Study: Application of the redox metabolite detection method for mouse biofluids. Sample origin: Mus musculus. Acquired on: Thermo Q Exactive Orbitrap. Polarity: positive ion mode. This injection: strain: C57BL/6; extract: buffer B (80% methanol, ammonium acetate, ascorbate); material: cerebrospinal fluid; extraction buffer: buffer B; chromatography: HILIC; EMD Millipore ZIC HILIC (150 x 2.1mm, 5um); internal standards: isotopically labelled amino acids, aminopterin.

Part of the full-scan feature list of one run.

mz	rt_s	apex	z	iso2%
193.133	949	1.6e4	-	-
101.107	950	2.5e4	-	-
170.129	950	2.1e4	-	-
181.170	950	2.0e4	-	-
300.923	950	1.8e4	-	-
91.054	952	2.0e4	-	-
326.146	952	1.6e4	-	-
198.112	953	4.3e4	-	-
121.076	953	2.2e4	-	-
127.123	953	1.9e4	-	-
141.102	953	1.8e4	-	-
512.415	953	1.7e4	-	-
129.139	955	2.7e4	-	-
155.154	955	2.6e4	-	-
457.157	955	2.6e4	-	-
153.139	955	2.4e4	-	-
118.050	956	2.0e4	-	-
115.075	956	1.8e4	-	-
152.107	956	1.8e4	-	-
182.009	956	1.6e4	-	-
157.086	958	2.3e4	-	-
180.159	959	2.5e4	-	-
144.102	959	2.3e4	-	-
177.112	959	2.1e4	-	-
189.148	959	2.0e4	-	-
131.118	959	1.8e4	-	-
165.091	959	1.6e4	-	-
408.272	961	2.6e4	-	-
118.123	961	2.1e4	-	-
234.134	961	2.0e4	-	-
215.164	961	1.9e4	-	-
400.883	961	1.8e4	-	-
184.133	961	1.8e4	-	-
155.982	961	1.8e4	-	-
163.112	961	1.7e4	-	-
104.107	961	1.7e4	-	-
290.268	961	1.6e4	-	-
340.267	962	4.7e4	-	-
417.237	962	2.1e4	-	-
203.143	962	2.0e4	-	-
336.310	962	1.9e4	-	-
202.069	964	2.6e4	-	-
152.118	964	2.0e4	-	-
187.096	964	2.0e4	-	-
326.279	964	1.8e4	-	-
285.200	965	2.0e4	-	-
294.206	965	1.8e4	-	-
116.016	965	1.6e4	-	-
237.169	967	2.8e4	-	-
168.158	967	1.7e4	-	-
112.076	967	1.6e4	-	-
437.345	968	2.5e4	-	-
180.102	968	2.4e4	-	-
116.071	968	2.3e4	-	-
304.937	968	2.3e4	-	-
223.096	968	2.1e4	-	-
183.138	968	1.9e4	-	-
152.071	968	1.8e4	-	-
759.219	970	2.6e4	-	-
154.123	970	2.3e4	-	-
279.180	970	2.0e4	-	-
151.075	970	1.8e4	-	-
174.112	970	1.7e4	-	-
275.163	970	1.6e4	-	-
445.119	971	2.9e4	-	-
155.081	971	2.0e4	-	-
154.097	971	2.0e4	-	-
215.973	971	1.9e4	-	-
115.112	973	3.1e4	-	-
156.102	973	2.9e4	-	-
154.134	973	2.8e4	-	-
220.182	973	2.6e4	-	-
197.154	973	2.5e4	-	-
193.122	973	2.4e4	-	-
217.107	973	2.4e4	-	-
154.948	973	2.4e4	-	-
197.117	973	2.3e4	-	-
187.133	973	2.3e4	-	-
251.070	973	2.1e4	-	-
292.908	973	2.1e4	-	-
158.137	973	2.0e4	-	-
180.110	973	2.0e4	-	-
169.170	973	2.0e4	-	-
362.209	973	1.9e4	-	-
157.097	973	1.8e4	-	-
200.128	973	1.7e4	-	-
172.141	973	1.7e4	-	-
550.216	973	1.6e4	-	-
156.113	973	1.5e4	-	-
359.921	974	2.7e4	-	-
261.946	974	1.8e4	-	-
87.044	974	1.8e4	-	-
98.984	976	4.6e4	-	-
123.080	976	3.1e4	-	-
111.117	976	2.7e4	-	-
150.091	976	2.2e4	-	-
126.128	976	2.0e4	-	-
309.227	976	2.0e4	-	-
153.102	976	2.0e4	-	-
512.415	976	1.7e4	-	-
297.058	976	1.6e4	-	-
526.430	977	2.5e4	-	-
89.107	977	2.5e4	-	-
79.021	977	2.2e4	-	-
239.128	977	2.2e4	-	-
156.077	977	2.2e4	-	-
380.336	977	2.1e4	-	-
337.940	977	2.1e4	-	-
187.945	977	1.7e4	-	-
123.092	977	1.6e4	-	-
130.933	979	3.2e4	-	-
143.081	979	2.2e4	-	-
116.002	979	1.7e4	-	-
152.107	979	1.6e4	-	-
200.201	980	1.8e4	-	-
280.983	982	4.4e4	-	-
182.024	982	2.1e4	-	-
127.050	982	1.6e4	-	-
189.148	982	1.6e4	-	-
163.112	983	1.7e4	-	-
262.165	983	1.7e4	-	-
180.044	983	1.7e4	-	-
409.183	985	2.2e4	-	-
91.054	985	1.6e4	-	-
196.126	985	1.6e4	-	-
173.154	986	2.3e4	-	-
224.185	988	2.1e4	-	-
124.076	989	2.6e4	-	-
317.149	991	3.3e4	-	-
438.840	991	3.1e4	-	-
480.233	991	2.5e4	-	-
136.112	991	2.4e4	-	-
150.091	991	2.2e4	-	-
140.082	991	2.0e4	-	-
556.441	991	1.6e4	-	-
437.345	992	2.3e4	-	-
159.065	992	2.1e4	-	-
170.129	992	1.9e4	-	-
168.158	992	1.7e4	-	-
293.174	992	1.7e4	-	-
241.059	994	1.7e4	-	-
189.148	995	2.1e4	-	-
118.065	995	1.7e4	-	-
122.060	997	2.8e4	-	-
127.123	997	2.5e4	-	-
235.154	997	1.7e4	-	-
141.066	997	1.6e4	-	-
159.100	997	1.6e4	-	-
285.200	998	2.6e4	-	-
449.366	998	2.6e4	-	-
708.487	998	2.5e4	-	-
472.339	998	2.3e4	-	-
153.139	998	2.2e4	-	-
153.102	998	1.9e4	-	-
158.137	998	1.8e4	-	-
137.096	998	1.8e4	-	-
155.982	998	1.8e4	-	-
131.118	998	1.7e4	-	-
212.986	998	1.7e4	-	-
144.175	998	1.5e4	-	-
165.139	1000	2.9e4	-	-
164.128	1000	2.7e4	-	-
99.055	1000	2.1e4	-	-
344.227	1000	1.9e4	-	-
156.113	1000	1.9e4	-	-
200.128	1000	1.7e4	-	-
165.091	1002	1.7e4	-	-
177.112	1003	3.6e4	-	-
144.102	1003	1.9e4	-	-
210.112	1003	1.8e4	-	-
157.097	1003	1.6e4	-	-
125.038	1005	3.3e4	-	-
220.177	1005	2.7e4	-	-
195.088	1005	2.2e4	-	-
115.075	1006	2.4e4	-	-
154.123	1006	2.3e4	-	-
221.138	1006	1.9e4	-	-
512.415	1006	1.8e4	-	-
375.925	1008	2.7e4	-	-
166.046	1008	2.5e4	-	-
230.139	1008	2.4e4	-	-
227.200	1008	1.9e4	-	-
236.164	1008	1.9e4	-	-
116.002	1008	1.7e4	-	-
209.165	1008	1.6e4	-	-
123.080	1009	2.5e4	-	-
126.091	1009	2.3e4	-	-
180.110	1009	1.9e4	-	-
179.128	1009	1.7e4	-	-
359.922	1009	1.5e4	-	-
539.163	1011	1.6e4	-	-
87.044	1011	1.6e4	-	-
435.300	1012	2.1e4	-	-
184.133	1012	2.1e4	-	-
340.915	1012	2.0e4	-	-
121.076	1012	2.0e4	-	-
408.272	1012	1.9e4	-	-
304.936	1012	1.8e4	-	-
129.066	1012	1.8e4	-	-
476.198	1012	1.7e4	-	-
129.091	1014	2.2e4	-	-
335.906	1014	2.2e4	-	-
136.112	1014	2.0e4	-	-
138.066	1014	1.7e4	-	-
155.982	1014	1.6e4	-	-
168.149	1014	1.6e4	-	-
164.136	1014	1.6e4	-	-
405.299	1015	2.1e4	-	-
163.112	1015	1.6e4	-	-
98.984	1017	4.1e4	-	-
166.097	1017	2.9e4	-	-
413.883	1017	2.1e4	-	-
159.065	1017	1.7e4	-	-
158.081	1017	1.7e4	-	-
760.218	1017	1.7e4	-	-
109.076	1018	1.8e4	-	-
499.204	1018	1.8e4	-	-
352.921	1020	3.7e4	-	-
138.103	1020	2.1e4	-	-
230.175	1021	2.6e4	-	-
187.144	1021	1.7e4	-	-
170.129	1023	1.9e4	-	-
170.925	1023	1.7e4	-	-
273.253	1023	1.6e4	-	-
168.158	1023	1.6e4	-	-
125.038	1024	3.1e4	-	-
195.974	1024	2.6e4	-	-
453.902	1024	2.3e4	-	-
170.154	1024	1.7e4	-	-
140.082	1024	1.6e4	-	-
171.959	1024	1.6e4	-	-
126.055	1026	2.9e4	-	-
148.060	1026	2.4e4	-	-
312.228	1026	1.7e4	-	-
415.917	1026	1.6e4	-	-
215.164	1027	2.5e4	-	-
150.091	1027	2.4e4	-	-
195.138	1027	1.8e4	-	-
116.002	1027	1.8e4	-	-
335.944	1027	1.6e4	-	-
290.268	1027	1.6e4	-	-
274.994	1029	8.3e4	-	-
685.201	1029	2.7e4	-	-
174.112	1029	2.2e4	-	-
164.930	1029	2.0e4	-	-
261.946	1029	2.0e4	-	-
231.159	1029	1.7e4	-	-
193.122	1030	2.3e4	-	-
183.138	1030	2.3e4	-	-
153.102	1030	2.3e4	-	-
418.893	1030	2.2e4	-	-
256.175	1030	2.1e4	-	-
137.096	1030	2.1e4	-	-
103.131	1030	1.8e4	-	-
155.154	1030	1.8e4	-	-
378.900	1032	3.7e4	-	-
759.220	1032	2.2e4	-	-
126.128	1032	2.2e4	-	-
570.456	1032	1.9e4	-	-
424.363	1032	1.7e4	-	-
99.055	1032	1.6e4	-	-
125.060	1032	1.6e4	-	-
251.070	1033	2.1e4	-	-
173.154	1033	1.9e4	-	-
164.107	1033	1.9e4	-	-
460.269	1033	1.8e4	-	-
294.122	1033	1.8e4	-	-
236.164	1033	1.6e4	-	-
221.017	1035	3.8e4	-	-
112.095	1035	2.7e4	-	-
154.097	1035	1.6e4	-	-
287.221	1036	3.5e4	-	-
79.021	1036	2.6e4	-	-
160.120	1036	2.0e4	-	-
211.180	1036	1.7e4	-	-
136.076	1038	2.1e4	-	-
335.906	1039	2.3e4	-	-
180.110	1039	1.9e4	-	-
124.076	1039	1.9e4	-	-
234.134	1039	1.7e4	-	-
175.112	1041	1.9e4	-	-
154.134	1042	3.2e4	-	-
128.143	1042	2.3e4	-	-
159.100	1042	2.0e4	-	-
273.253	1042	1.6e4	-	-
375.937	1044	6.4e4	-	-
187.133	1044	1.9e4	-	-
250.994	1045	2.7e4	-	-
141.066	1045	2.0e4	-	-
199.997	1045	1.7e4	-	-
512.415	1045	1.7e4	-	-
96.044	1045	1.6e4	-	-
179.990	1047	2.7e4	-	-
142.948	1047	2.0e4	-	-
136.112	1047	1.7e4	-	-
326.146	1047	1.6e4	-	-
121.101	1047	1.6e4	-	-
223.096	1048	2.3e4	-	-
202.069	1048	2.2e4	-	-
137.071	1048	1.9e4	-	-
157.170	1048	1.9e4	-	-
164.136	1048	1.7e4	-	-
125.038	1050	3.0e4	-	-
327.077	1050	2.4e4	-	-
244.190	1050	2.4e4	-	-
217.107	1050	2.3e4	-	-
163.072	1050	1.6e4	-	-
155.070	1050	1.6e4	-	-
153.102	1051	2.1e4	-	-
480.234	1051	1.9e4	-	-
159.157	1051	1.5e4	-	-
177.112	1053	2.3e4	-	-
113.071	1053	2.2e4	-	-
127.050	1053	1.9e4	-	-
89.071	1053	1.9e4	-	-
227.200	1053	1.6e4	-	-
117.102	1054	2.8e4	-	-
380.241	1054	1.9e4	-	-
74.099	1056	5.0e4	-	-
155.990	1056	2.4e4	-	-
129.066	1056	2.3e4	-	-
159.065	1056	2.3e4	-	-
413.884	1056	2.2e4	-	-
74.079	1056	2.1e4	-	-
218.895	1056	2.0e4	-	-
352.971	1056	2.0e4	-	-
140.959	1056	1.8e4	-	-
294.122	1056	1.6e4	-	-
115.112	1057	2.6e4	-	-
118.123	1057	2.2e4	-	-
180.159	1057	2.1e4	-	-
154.050	1057	1.9e4	-	-
686.199	1057	1.8e4	-	-
193.122	1057	1.6e4	-	-
181.939	1059	4.0e4	-	-
170.154	1059	1.8e4	-	-
236.164	1059	1.7e4	-	-
127.075	1060	3.0e4	-	-
131.086	1060	2.7e4	-	-
144.102	1062	1.9e4	-	-
279.180	1062	1.8e4	-	-
97.076	1062	1.7e4	-	-
153.066	1062	1.6e4	-	-
180.102	1063	2.6e4	-	-
141.102	1063	2.5e4	-	-
526.430	1063	2.4e4	-	-
87.044	1063	1.9e4	-	-
142.134	1063	1.7e4	-	-
131.118	1065	1.7e4	-	-
273.253	1065	1.7e4	-	-
168.149	1065	1.7e4	-	-
136.112	1065	1.6e4	-	-
139.018	1066	8.7e4	-	-
311.944	1066	4.5e4	-	-
182.024	1066	2.3e4	-	-
189.148	1066	1.9e4	-	-
415.211	1066	1.9e4	-	-
163.112	1066	1.8e4	-	-
103.131	1066	1.7e4	-	-
100.039	1068	2.4e4	-	-
294.206	1069	1.8e4	-	-
166.086	1069	1.8e4	-	-
98.984	1071	4.3e4	-	-
123.092	1071	1.9e4	-	-
262.143	1071	1.8e4	-	-
221.138	1071	1.8e4	-	-
155.081	1071	1.7e4	-	-
91.054	1071	1.6e4	-	-
180.003	1072	1.9e4	-	-
222.965	1072	1.8e4	-	-
228.170	1072	1.7e4	-	-
760.219	1072	1.7e4	-	-
239.128	1074	2.4e4	-	-
300.897	1074	1.8e4	-	-
127.112	1075	2.8e4	-	-
139.087	1075	2.0e4	-	-
168.158	1075	2.0e4	-	-
394.352	1075	1.9e4	-	-
190.050	1075	1.8e4	-	-
182.009	1075	1.7e4	-	-
297.925	1075	1.7e4	-	-
300.923	1077	2.8e4	-	-
448.290	1077	2.6e4	-	-
314.147	1077	2.3e4	-	-
124.076	1077	2.2e4	-	-
278.268	1077	1.9e4	-	-
170.129	1077	1.8e4	-	-
424.362	1077	1.7e4	-	-
417.238	1078	1.6e4	-	-
139.018	1080	8.3e4	-	-
109.076	1080	2.7e4	-	-
312.228	1080	2.3e4	-	-
164.128	1080	2.3e4	-	-
488.300	1080	2.2e4	-	-
191.128	1080	2.0e4	-	-
277.179	1080	1.9e4	-	-
468.389	1080	1.8e4	-	-
480.233	1080	1.8e4	-	-
138.103	1080	1.8e4	-	-
175.112	1080	1.7e4	-	-
